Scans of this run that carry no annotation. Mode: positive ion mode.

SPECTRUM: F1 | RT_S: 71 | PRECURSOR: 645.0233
m/z	интенсивность
226.9178	100
360.1689	65
502.7719	77
512.8254	85
580.9230	73
602.0184	69
611.4863	85
//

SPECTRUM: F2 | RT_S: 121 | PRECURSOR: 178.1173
m/z	интенсивность
81.0720	13
90.9433	7
91.0491	12
119.0488	100
120.0553	11
121.0025	6
136.9383	12
156.9710	8
166.9566	12
//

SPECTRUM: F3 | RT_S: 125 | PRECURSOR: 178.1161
m/z	интенсивность
84.9570	96
119.0468	100
146.9557	31
159.9613	50
//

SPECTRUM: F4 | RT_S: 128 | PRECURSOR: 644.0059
m/z	интенсивность
247.9660	10
270.8533	7
280.9241	5
283.9352	8
355.1977	5
388.8948	8
400.2264	9
521.8626	8
563.9354	8
576.8608	9
622.0377	12
637.9595	7
639.7534	9
640.9880	17
641.5270	8
644.0135	100
//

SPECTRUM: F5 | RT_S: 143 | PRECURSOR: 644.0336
m/z	интенсивность
204.9749	19
252.9372	17
269.8410	15
276.0791	18
301.9083	38
355.9487	18
358.8781	15
411.2685	18
411.7941	15
513.9151	15
515.2059	22
527.0822	25
549.8857	17
586.8131	25
602.0172	17
606.7936	17
619.0017	15
641.0035	100
//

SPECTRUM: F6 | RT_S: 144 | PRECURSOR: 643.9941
m/z	интенсивность
146.1321	45
371.8567	39
373.9829	37
381.1753	56
482.9118	37
489.3796	56
494.6028	40
512.0318	53
527.4790	39
601.9944	90
602.0325	100
619.7869	37
640.4388	39
640.9982	73
641.1852	36
641.5417	55
641.7678	55
642.0033	36
//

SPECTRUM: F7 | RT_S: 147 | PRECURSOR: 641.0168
m/z	интенсивность
108.0415	65
229.0228	100
334.1483	82
346.8499	71
358.8304	71
366.8017	62
408.6696	56
428.9989	56
459.0078	59
460.2803	85
486.7780	85
505.9216	79
518.0081	76
520.8754	76
534.9100	88
537.2167	56
589.8987	65
590.5405	68
//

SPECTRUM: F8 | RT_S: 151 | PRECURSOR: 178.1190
m/z	интенсивность
76.9302	7
119.0488	58
128.9342	4
156.0364	8
178.1225	100
//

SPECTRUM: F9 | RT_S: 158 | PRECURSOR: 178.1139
m/z	интенсивность
91.0519	17
119.0494	100
149.0051	17
154.9427	15
159.9897	29
//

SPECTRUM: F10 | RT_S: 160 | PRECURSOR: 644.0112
m/z	интенсивность
95.0835	7
138.0536	9
248.9905	5
338.8356	5
352.0219	7
361.9425	5
463.3557	6
466.9073	6
482.0132	5
483.9536	5
568.9407	4
582.0065	5
583.0519	5
598.8317	4
602.0397	12
622.8391	7
641.0048	22
644.0156	100
//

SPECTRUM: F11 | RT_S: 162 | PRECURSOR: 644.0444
m/z	интенсивность
125.0351	90
253.9682	74
301.0641	92
377.9335	90
393.9692	56
495.6871	56
519.9977	62
536.8088	56
541.7609	56
546.2694	54
550.7295	54
569.2843	100
580.9134	54
582.9984	56
588.3701	54
602.0136	77
629.1445	54
641.0081	79
//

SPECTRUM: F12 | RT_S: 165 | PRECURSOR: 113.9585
m/z	интенсивность
90.9491	19
96.0011	6
100.9391	6
113.9624	100
//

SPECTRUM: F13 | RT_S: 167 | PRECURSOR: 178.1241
m/z	интенсивность
116.0022	5
119.0482	18
120.0542	6
128.9495	4
134.0694	6
134.9376	6
147.9641	4
178.1224	100
//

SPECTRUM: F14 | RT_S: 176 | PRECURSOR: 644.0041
m/z	интенсивность
171.9993	8
250.8482	10
274.9204	8
351.9499	9
391.1338	11
397.1955	8
411.9130	7
415.6843	8
469.3958	10
472.9022	8
512.0382	9
548.8494	11
566.8398	8
576.1499	11
619.9598	8
641.0005	11
641.4988	8
644.0091	100
//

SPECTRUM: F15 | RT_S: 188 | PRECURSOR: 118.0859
m/z	интенсивность
96.5095	5
118.0845	100
//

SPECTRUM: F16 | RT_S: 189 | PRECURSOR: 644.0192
m/z	интенсивность
103.0477	6
159.0071	7
161.0470	8
205.8948	7
285.1085	7
350.0324	7
421.2138	7
429.1731	7
429.3299	9
452.4704	7
505.7590	9
548.0596	7
574.4479	14
603.0371	9
623.0220	8
640.9971	13
641.4941	6
644.0128	100
//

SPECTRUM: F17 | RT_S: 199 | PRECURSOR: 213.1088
m/z	интенсивность
84.9582	11
90.0631	7
104.0480	6
125.9836	5
129.0311	9
131.9309	12
143.9986	5
149.9365	6
157.0204	10
167.0096	9
167.9473	9
195.1193	8
209.9877	11
213.1083	100
//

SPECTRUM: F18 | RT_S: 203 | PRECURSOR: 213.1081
m/z	интенсивность
131.9346	8
135.9651	7
147.0322	12
185.0238	8
189.0681	5
195.1195	12
213.1087	100
//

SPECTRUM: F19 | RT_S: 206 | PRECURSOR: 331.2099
m/z	интенсивность
115.9982	7
141.0480	6
153.0051	7
155.0200	8
163.0331	7
204.0563	8
204.9395	9
227.1143	8
247.2532	8
253.9364	8
255.1286	8
258.9377	9
268.1337	9
288.0083	10
298.9752	6
316.9309	8
329.1960	11
331.2052	100
//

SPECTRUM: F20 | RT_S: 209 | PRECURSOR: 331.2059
m/z	интенсивность
151.0929	68
156.0372	50
181.0622	70
225.9399	50
257.0839	48
259.8462	100
280.9927	59
287.9135	77
305.9777	41
306.2025	45
329.1467	50
329.2060	64
//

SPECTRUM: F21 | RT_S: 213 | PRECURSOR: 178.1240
m/z	интенсивность
137.0996	7
140.9934	14
154.9425	7
159.9688	7
178.1219	100
//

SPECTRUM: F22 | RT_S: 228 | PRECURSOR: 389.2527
m/z	интенсивность
109.0917	5
130.0650	5
215.1193	5
239.0287	6
240.0634	11
242.1657	10
247.1722	9
250.0501	6
271.9479	7
287.8879	7
347.7990	6
349.0001	12
351.0031	6
358.0059	7
364.9579	7
371.0023	10
373.0400	6
389.2513	100
//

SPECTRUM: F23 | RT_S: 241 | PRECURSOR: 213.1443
m/z	интенсивность
84.9626	9
102.9672	9
125.9856	11
134.9972	6
149.1325	8
149.9429	5
170.9418	8
178.9888	4
192.1074	14
193.0100	5
195.1196	15
195.1422	10
213.1444	100
//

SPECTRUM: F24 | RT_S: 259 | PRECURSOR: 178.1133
m/z	интенсивность
84.9558	22
114.9714	26
117.0485	25
119.0488	100
125.9652	36
135.0415	33
149.0136	35
//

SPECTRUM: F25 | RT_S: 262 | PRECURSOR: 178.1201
m/z	интенсивность
92.0582	19
98.9812	5
103.0776	7
116.0003	6
119.0491	33
136.9579	8
154.9590	8
162.0033	9
169.0034	4
178.1216	100
//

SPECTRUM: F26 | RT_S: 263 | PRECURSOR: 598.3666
m/z	интенсивность
80.0552	16
89.0574	32
102.0665	35
122.0624	8
124.0804	36
133.0853	100
146.0944	9
155.0986	18
168.1075	8
177.1132	46
178.1149	11
193.1115	8
199.1262	16
250.1680	10
350.0144	8
355.0170	8
376.1965	9
419.2195	8
//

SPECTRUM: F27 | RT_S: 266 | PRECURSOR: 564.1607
m/z	интенсивность
80.0548	16
89.0583	42
102.0674	35
124.0797	56
133.0854	100
134.0874	13
144.0767	32
146.0933	43
155.0999	32
166.0891	30
168.1072	56
175.0994	13
177.1097	39
188.1070	12
199.1277	13
221.1387	14
274.9323	13
290.1132	11
//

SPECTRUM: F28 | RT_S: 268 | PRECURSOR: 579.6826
m/z	интенсивность
80.0542	25
87.0428	31
88.0509	16
89.0580	100
102.0656	31
124.0807	37
131.0691	15
133.0855	86
146.0936	55
168.1095	29
177.1114	26
199.1240	13
221.1359	13
243.1515	27
304.1706	11
314.8782	12
321.2077	11
443.2030	12
//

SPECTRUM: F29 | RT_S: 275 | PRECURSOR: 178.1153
m/z	интенсивность
91.0546	38
119.0489	100
//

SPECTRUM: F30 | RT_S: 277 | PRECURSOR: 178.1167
m/z	интенсивность
91.0195	18
97.9920	12
100.9472	10
119.0464	100
136.9303	13
140.9914	11
148.0887	21
149.0089	12
//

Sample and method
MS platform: maXis
Study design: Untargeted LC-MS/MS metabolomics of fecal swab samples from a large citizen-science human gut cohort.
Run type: blank
Project: AmericanGut3K dataset
MassIVE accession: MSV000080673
